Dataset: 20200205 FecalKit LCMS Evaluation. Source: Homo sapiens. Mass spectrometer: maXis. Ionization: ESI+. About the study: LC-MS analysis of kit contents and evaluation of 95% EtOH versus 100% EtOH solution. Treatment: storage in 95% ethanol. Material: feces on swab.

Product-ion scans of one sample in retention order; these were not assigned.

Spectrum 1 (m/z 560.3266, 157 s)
543.2998 : 999
560.3203 : 503
133.0615 : 364
89.0304 : 321
544.3002 : 238
558.2048 : 120
136.0509 : 113
201.1032 : 105
177.0929 : 101
543.2310 : 95
331.1676 : 92
87.0131 : 90
155.0505 : 86
347.1532 : 83

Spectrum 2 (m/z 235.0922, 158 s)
235.0921 : 999
191.0636 : 331
217.0829 : 252
147.0669 : 120
192.0660 : 87
161.0884 : 72
189.0827 : 58
145.0522 : 55
218.0810 : 55
203.0282 : 51
173.0467 : 42
216.1125 : 34
131.0389 : 31
177.0724 : 28

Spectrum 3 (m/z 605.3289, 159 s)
244.1143 : 999
147.0537 : 303
187.1239 : 298
605.3268 : 286
391.1915 : 209
245.1162 : 153
120.0540 : 124
392.1942 : 94
603.2599 : 79
602.2833 : 76
130.0264 : 55
188.1278 : 54
603.1735 : 54
227.0874 : 53

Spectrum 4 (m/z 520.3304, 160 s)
503.3041 : 999
520.3306 : 795
133.0605 : 442
504.3044 : 296
89.0293 : 276
221.1213 : 184
177.0906 : 152
518.2257 : 149
86.0659 : 125
180.0807 : 124
217.1078 : 99
517.2473 : 98
505.3003 : 94
518.1711 : 94

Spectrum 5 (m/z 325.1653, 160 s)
126.0661 : 999
136.0516 : 212
182.0621 : 181
83.0544 : 174
325.1624 : 117
200.0742 : 99
323.1390 : 90
127.0694 : 66
323.1779 : 65
183.0484 : 65
137.0366 : 53
261.1332 : 45
165.0350 : 44
137.0537 : 42

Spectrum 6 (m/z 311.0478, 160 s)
120.0543 : 999
174.9868 : 251
130.9915 : 209
211.0094 : 187
311.0464 : 158
192.9982 : 142
229.0211 : 99
150.9836 : 86
132.9720 : 82
121.0575 : 72
210.1004 : 66
166.0654 : 59
103.0259 : 50
133.9789 : 49

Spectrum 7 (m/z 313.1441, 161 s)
120.0548 : 999
313.1457 : 286
166.0645 : 143
121.0578 : 103
229.0258 : 88
311.1414 : 82
267.1417 : 75
295.0974 : 73
311.1665 : 71
174.9786 : 53
133.0419 : 45
259.1194 : 44
265.1271 : 43
141.0844 : 42

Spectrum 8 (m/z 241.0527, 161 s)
241.0526 : 999
159.0428 : 393
181.0256 : 227
82.9805 : 106
208.0519 : 100
197.0291 : 99
219.0209 : 94
195.0812 : 85
197.0679 : 77
201.2279 : 76
202.0719 : 76
232.0604 : 76
107.0197 : 75
182.0293 : 75

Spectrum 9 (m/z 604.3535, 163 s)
587.3264 : 999
604.3513 : 727
588.3300 : 205
133.0607 : 194
89.0301 : 117
99.0143 : 96
589.3380 : 90
602.2388 : 68
155.0498 : 60
177.0942 : 50
305.1543 : 49
125.0372 : 47
111.0168 : 46
156.0515 : 45

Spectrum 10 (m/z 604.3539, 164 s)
604.3533 : 999
587.3237 : 887
588.3303 : 205
89.0301 : 194
133.0612 : 164
602.2390 : 111
601.2141 : 108
297.1111 : 99
180.0803 : 96
601.3070 : 95
197.1086 : 94
286.1115 : 92
601.2534 : 86
279.1196 : 85

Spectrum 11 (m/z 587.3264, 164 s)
587.3284 : 999
89.0297 : 386
133.0615 : 362
584.2539 : 334
585.2866 : 304
84.0494 : 296
215.1213 : 235
99.0123 : 216
120.0550 : 216
129.0789 : 207
585.1620 : 194
218.1263 : 186
243.1178 : 181
217.0660 : 177

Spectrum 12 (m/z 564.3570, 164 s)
564.3580 : 999
547.3293 : 777
89.0293 : 517
133.0620 : 501
177.0910 : 209
548.3312 : 178
562.2359 : 90
549.3370 : 87
459.2720 : 84
136.0516 : 82
265.1504 : 80
206.0683 : 75
225.0700 : 72
561.2209 : 68

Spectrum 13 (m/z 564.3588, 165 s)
564.3577 : 999
547.3314 : 758
89.0300 : 437
133.0614 : 403
548.3422 : 146
562.3193 : 134
562.1967 : 129
562.2759 : 119
177.0938 : 107
561.1856 : 99
221.1216 : 90
548.3798 : 89
177.0350 : 86
232.0971 : 86

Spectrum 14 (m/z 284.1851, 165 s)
284.1844 : 999
266.1719 : 177
82.0338 : 113
114.1011 : 75
185.1110 : 47
240.0787 : 33
163.0583 : 28
116.0442 : 28
167.0965 : 27
269.2133 : 24
256.0902 : 23
194.0969 : 22
120.0534 : 21
262.0969 : 21

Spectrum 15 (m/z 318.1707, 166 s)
159.0708 : 999
301.1441 : 626
318.1747 : 375
144.0561 : 240
170.0390 : 234
132.0561 : 164
86.0646 : 161
302.1425 : 146
130.0385 : 116
180.0807 : 106
142.0428 : 99
257.0676 : 90
316.1499 : 86
160.0710 : 82

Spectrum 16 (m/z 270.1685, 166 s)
252.1564 : 999
270.1694 : 680
224.1577 : 227
182.1345 : 226
253.1609 : 175
200.1501 : 145
154.1354 : 140
235.1518 : 108
151.0209 : 56
164.1234 : 55
183.1390 : 52
184.1401 : 41
139.0906 : 41
215.0893 : 40

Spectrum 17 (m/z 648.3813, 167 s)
648.3785 : 999
631.3565 : 834
89.0302 : 286
133.0624 : 274
632.3571 : 212
155.0476 : 100
99.0155 : 96
87.0127 : 69
646.2947 : 63
125.0357 : 58
173.0600 : 54
633.3569 : 53
177.0901 : 52
111.0161 : 51

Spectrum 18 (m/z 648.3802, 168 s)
648.3817 : 999
631.3530 : 603
632.3600 : 311
133.0604 : 149
89.0308 : 129
87.0135 : 88
155.0487 : 66
633.3638 : 56
111.0142 : 54
177.0924 : 50
646.2581 : 47
137.0387 : 45
99.0163 : 44
145.0664 : 44

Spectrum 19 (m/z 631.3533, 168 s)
631.3513 : 999
133.0622 : 582
89.0296 : 469
99.0168 : 184
155.0488 : 173
125.0344 : 114
628.2919 : 107
127.0138 : 103
305.1483 : 94
629.2894 : 90
350.1417 : 89
422.1994 : 89
177.0907 : 87
276.1500 : 87

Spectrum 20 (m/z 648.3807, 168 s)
648.3837 : 999
631.3519 : 592
89.0292 : 356
133.0620 : 291
632.3506 : 161
645.3500 : 137
645.2651 : 129
87.0117 : 114
646.8317 : 106
131.0438 : 95
646.3041 : 91
381.1653 : 87
175.0738 : 85
125.0390 : 78

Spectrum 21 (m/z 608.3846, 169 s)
608.3845 : 999
591.3566 : 565
89.0293 : 278
133.0618 : 259
592.3691 : 76
606.2603 : 69
177.0925 : 58
309.1837 : 55
605.3287 : 48
503.3094 : 44
605.2264 : 42
131.0467 : 37
606.2083 : 37
159.0707 : 35

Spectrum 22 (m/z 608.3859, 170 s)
608.3842 : 999
591.3590 : 736
89.0292 : 618
133.0630 : 308
592.3666 : 275
177.0908 : 159
593.3629 : 131
84.0506 : 111
181.0481 : 89
606.3137 : 86
606.2485 : 84
180.0825 : 77
315.1566 : 75
90.0348 : 71

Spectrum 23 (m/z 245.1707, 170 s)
86.0653 : 999
245.1696 : 356
87.0697 : 118
132.0784 : 106
199.1652 : 88
235.0864 : 60
86.0295 : 56
84.0506 : 54
128.9858 : 49
189.0698 : 46
231.0526 : 46
183.0689 : 43
234.0702 : 42
148.9893 : 40

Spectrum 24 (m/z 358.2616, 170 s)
199.1624 : 999
227.1599 : 789
86.0655 : 609
245.1732 : 152
130.0611 : 115
200.1650 : 96
228.1624 : 85
227.1198 : 80
199.1252 : 79
356.1331 : 74
246.1709 : 63
345.1832 : 63
168.0800 : 59
170.0444 : 55

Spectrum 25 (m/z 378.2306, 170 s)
213.1414 : 999
120.0552 : 935
86.0666 : 752
185.1445 : 581
376.2203 : 506
247.1293 : 298
378.2274 : 294
219.1333 : 286
229.1394 : 277
376.1806 : 261
166.0662 : 247
265.1464 : 202
279.1591 : 190
376.1444 : 162

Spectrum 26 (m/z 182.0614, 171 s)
164.0498 : 999
136.0522 : 489
123.0550 : 105
97.9396 : 97
140.9384 : 87
141.9355 : 58
122.0702 : 57
122.0327 : 56
101.9932 : 53
151.0279 : 40
167.0391 : 40
151.9963 : 39
146.0705 : 32
101.9528 : 31

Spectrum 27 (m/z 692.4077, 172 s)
692.4100 : 999
675.3798 : 503
133.0610 : 232
89.0292 : 191
676.3893 : 178
87.0133 : 76
155.0499 : 71
182.0656 : 54
437.2283 : 43
111.0166 : 42
677.3819 : 40
305.1488 : 35
177.0918 : 32
219.1088 : 32

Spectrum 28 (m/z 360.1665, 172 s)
360.1668 : 999
227.1609 : 51
358.2245 : 37
199.1624 : 32
86.0655 : 30
358.1649 : 24
196.0895 : 21
126.0630 : 19
180.0793 : 19
132.0766 : 18
120.0571 : 17
200.1210 : 15
95.0547 : 15
116.0446 : 15

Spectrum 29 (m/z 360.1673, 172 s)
360.1652 : 999
180.0813 : 67
358.2267 : 58
230.0963 : 51
199.1670 : 43
173.1095 : 42
120.0536 : 40
87.0698 : 34
89.0299 : 34
164.0512 : 34
163.0998 : 32
333.0795 : 31
256.0459 : 31
136.0560 : 30

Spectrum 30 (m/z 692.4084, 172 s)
692.4087 : 999
675.3818 : 419
676.3845 : 266
133.0610 : 220
690.2953 : 87
689.3823 : 71
87.0148 : 60
418.1624 : 59
690.3855 : 58
690.2533 : 57
116.0422 : 56
347.1493 : 56
353.1430 : 52
689.2479 : 52

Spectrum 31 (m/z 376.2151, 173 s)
376.2148 : 999
263.1252 : 693
211.1271 : 223
120.0546 : 133
86.0654 : 91
229.1384 : 88
183.1298 : 81
166.0645 : 71
264.1277 : 60
245.1164 : 51
247.1291 : 43
374.1888 : 43
217.1205 : 35
219.1308 : 35

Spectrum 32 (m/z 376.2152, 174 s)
376.2148 : 999
263.1269 : 757
211.1261 : 212
120.0551 : 204
183.1288 : 195
86.0663 : 163
247.1287 : 161
229.1391 : 158
219.1344 : 149
264.1312 : 127
245.1184 : 125
217.1221 : 98
180.0814 : 83
279.1535 : 70

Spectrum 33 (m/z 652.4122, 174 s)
652.4106 : 999
89.0305 : 356
635.3909 : 322
133.0611 : 303
177.0922 : 102
636.3952 : 81
650.2482 : 74
221.1228 : 54
605.2563 : 54
650.3437 : 53
182.0596 : 52
649.3017 : 49
224.0800 : 40
649.3723 : 39

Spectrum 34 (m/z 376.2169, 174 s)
376.2159 : 999
263.1247 : 915
120.0542 : 586
219.1331 : 345
86.0649 : 236
211.1243 : 211
229.1389 : 204
264.1266 : 204
217.1203 : 204
245.1184 : 193
213.1389 : 154
279.1587 : 129
185.1444 : 125
183.1286 : 114

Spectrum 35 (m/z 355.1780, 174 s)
196.0796 : 999
355.1785 : 487
199.1628 : 291
86.0660 : 249
227.1599 : 223
353.2081 : 156
198.0567 : 148
212.0741 : 145
197.0830 : 129
245.1690 : 119
353.1742 : 117
237.1432 : 104
126.0644 : 100
172.0560 : 100

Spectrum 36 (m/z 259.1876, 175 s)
160.1124 : 999
86.0670 : 562
259.1867 : 420
185.1450 : 215
146.0930 : 178
213.1477 : 104
171.0723 : 63
152.9850 : 61
178.1169 : 61
174.0115 : 59
159.0719 : 57
140.0443 : 55
144.0901 : 54
164.0751 : 54

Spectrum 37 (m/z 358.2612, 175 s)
86.0652 : 999
227.1608 : 937
199.1632 : 664
89.0301 : 396
245.1707 : 294
358.2628 : 196
133.0620 : 144
228.1635 : 141
144.0540 : 105
87.0704 : 102
356.2222 : 91
246.1798 : 75
87.0139 : 74
177.0352 : 73

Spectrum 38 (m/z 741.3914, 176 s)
741.3909 : 999
738.4362 : 10

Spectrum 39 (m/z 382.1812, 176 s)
382.1810 : 999
89.0290 : 29
379.6774 : 29
120.0537 : 19
349.1714 : 19
305.1751 : 18
133.0625 : 17
180.0827 : 16
380.2434 : 16
230.1001 : 16
87.0136 : 15
86.0650 : 14
305.1389 : 14
331.1626 : 13

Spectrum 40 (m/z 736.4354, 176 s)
736.4355 : 999
719.4113 : 240
133.0606 : 198
720.4084 : 146
89.0292 : 86
734.3686 : 56
155.0508 : 49
177.0908 : 49
180.0803 : 47
99.0158 : 40
87.0136 : 36
221.1139 : 34
608.2821 : 31
310.0688 : 30

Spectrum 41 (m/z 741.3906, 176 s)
741.3909 : 999
180.0848 : 20
738.4291 : 12
136.0491 : 10
739.4422 : 7
739.3706 : 7
213.0761 : 7
739.5109 : 6
737.4312 : 6
739.1968 : 6
111.0195 : 6
147.0537 : 6
739.2627 : 6
676.2974 : 6

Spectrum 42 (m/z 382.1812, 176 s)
382.1806 : 999
89.0294 : 101
205.0308 : 55
86.0665 : 54
120.0555 : 47
380.1698 : 45
180.0821 : 41
199.0746 : 39
84.0494 : 35
343.0817 : 32
214.1032 : 31
166.0651 : 30
252.1152 : 30
363.1863 : 30

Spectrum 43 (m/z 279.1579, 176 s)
86.0660 : 999
279.1566 : 267
166.0642 : 176
261.0949 : 88
180.0796 : 84
187.0569 : 74
161.0365 : 68
180.0510 : 64
219.0513 : 63
87.0684 : 59
189.0513 : 54
207.0471 : 53
243.0894 : 52
120.0541 : 50

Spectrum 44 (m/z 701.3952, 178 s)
701.3948 : 999
698.3549 : 18
180.0798 : 17
699.1985 : 17
699.4500 : 14
699.3075 : 13
698.4077 : 13
346.1533 : 13
385.1322 : 12
339.1099 : 12
120.0526 : 12
229.1407 : 11
607.1815 : 11
697.3672 : 11

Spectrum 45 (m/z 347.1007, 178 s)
347.1017 : 999
328.1459 : 83
345.1683 : 60
124.0517 : 60
311.1269 : 48
180.0816 : 45
184.0743 : 43
177.0882 : 40
86.0649 : 38
187.0569 : 35
308.0756 : 35
327.0862 : 34
134.0659 : 33
263.0959 : 32

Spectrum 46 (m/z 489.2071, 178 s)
489.2018 : 999
180.0813 : 728
453.1858 : 673
487.2260 : 359
86.0680 : 328
486.2200 : 289
411.1774 : 261
225.0722 : 232
363.1524 : 224
487.1774 : 224
487.3095 : 224
425.1824 : 217
137.0345 : 207
471.2025 : 205

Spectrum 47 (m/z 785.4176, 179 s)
785.4171 : 999
781.4657 : 23
782.4634 : 16
783.3134 : 12
783.3669 : 6
783.4645 : 6
781.3020 : 6
782.4026 : 6
199.0542 : 5

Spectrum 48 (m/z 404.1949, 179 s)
404.1949 : 999
393.2033 : 64
89.0299 : 46
180.0847 : 33
402.1908 : 29
401.6886 : 26
133.0609 : 25
87.0139 : 22
402.1532 : 17
391.1783 : 14
186.0707 : 13
116.0428 : 13
392.1935 : 13
275.0928 : 12

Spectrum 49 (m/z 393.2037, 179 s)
89.0297 : 999
133.0616 : 597
393.1989 : 310
230.0984 : 308
349.1729 : 231
375.1897 : 200
391.1902 : 196
347.1551 : 191
144.0536 : 167
252.1087 : 152
86.0659 : 139
188.0871 : 111
87.0128 : 110
261.1136 : 104

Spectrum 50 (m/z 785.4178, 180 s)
785.4175 : 999
781.4738 : 30
782.4673 : 23
180.0826 : 14
133.0600 : 11
783.2771 : 11
783.4579 : 10
783.3433 : 9
764.4465 : 8
202.0629 : 8
89.0309 : 8
625.3046 : 6
474.2021 : 6
185.1427 : 6

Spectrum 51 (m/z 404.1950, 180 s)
404.1943 : 999
89.0303 : 49
393.2008 : 37
133.0613 : 35
393.7032 : 29
402.1968 : 27
173.0587 : 25
293.1816 : 23
274.1247 : 23
166.0659 : 19
206.0988 : 17
303.1408 : 15
213.0776 : 15
401.1843 : 15

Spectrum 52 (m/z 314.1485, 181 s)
126.0669 : 999
314.1490 : 875
296.1384 : 294
278.1272 : 190
83.0554 : 181
236.1180 : 119
297.1401 : 108
86.0666 : 89
196.1147 : 79
127.0683 : 78
181.0392 : 67
224.1099 : 67
254.1289 : 65
312.1457 : 63

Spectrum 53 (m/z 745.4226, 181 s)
745.4221 : 999
742.4068 : 23
180.0799 : 19
136.0514 : 18
741.4287 : 18
742.3102 : 16
86.0665 : 14
229.1392 : 13
197.1176 : 10
169.1119 : 10
257.0878 : 10
690.3075 : 10
743.4135 : 10
343.1586 : 10

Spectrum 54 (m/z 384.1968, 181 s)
384.1969 : 999
89.0306 : 173
144.0542 : 88
382.1191 : 66
180.0831 : 61
120.0532 : 49
364.2068 : 46
133.0620 : 45
232.1152 : 44
382.1964 : 44
310.1345 : 41
160.0540 : 40
166.0660 : 36
204.0910 : 34

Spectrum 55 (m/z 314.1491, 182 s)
314.1492 : 999
126.0664 : 756
278.1249 : 291
296.1359 : 199
83.0545 : 140
133.0405 : 115
236.1133 : 108
180.0841 : 97
279.1284 : 90
295.1049 : 54
127.0700 : 52
250.1268 : 50
296.0884 : 47
297.1432 : 47

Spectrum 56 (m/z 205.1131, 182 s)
205.1140 : 999
178.1015 : 218
183.1091 : 87
115.9525 : 72
147.0184 : 70
124.0543 : 66
190.0459 : 57
166.0754 : 55
201.0599 : 55
148.0663 : 53
161.0323 : 53
162.0701 : 53
160.0079 : 50
189.0261 : 50

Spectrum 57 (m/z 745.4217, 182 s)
745.4225 : 999
743.3436 : 56
265.1009 : 46
743.2856 : 44
136.0553 : 41
338.1770 : 38
729.2456 : 36
741.3950 : 36
314.1472 : 32
120.0548 : 31
743.7815 : 31
743.4044 : 31
255.0899 : 30
742.4280 : 28

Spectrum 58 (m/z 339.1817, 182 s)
182.0621 : 999
164.0498 : 668
136.0503 : 242
289.1400 : 156
307.1561 : 107
165.0519 : 96
183.0641 : 92
126.0650 : 81
180.0822 : 76
321.1692 : 55
138.0652 : 54
337.1403 : 50
152.0494 : 42
156.0787 : 41

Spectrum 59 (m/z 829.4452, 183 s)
829.4448 : 999
825.4945 : 24
826.4888 : 22
180.0806 : 15
826.4160 : 12
268.0477 : 10
126.0650 : 10
255.0516 : 10
493.1806 : 10
809.4680 : 10
826.3032 : 10
827.2672 : 9
219.1373 : 9
333.1035 : 9

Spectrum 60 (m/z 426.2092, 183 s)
426.2082 : 999
89.0297 : 55
133.0617 : 49
415.2152 : 48
180.0807 : 42
423.6985 : 38
424.2009 : 33
230.0962 : 28
415.7201 : 23
274.1264 : 23
208.0797 : 21
424.1723 : 19
177.0928 : 15
305.1769 : 14
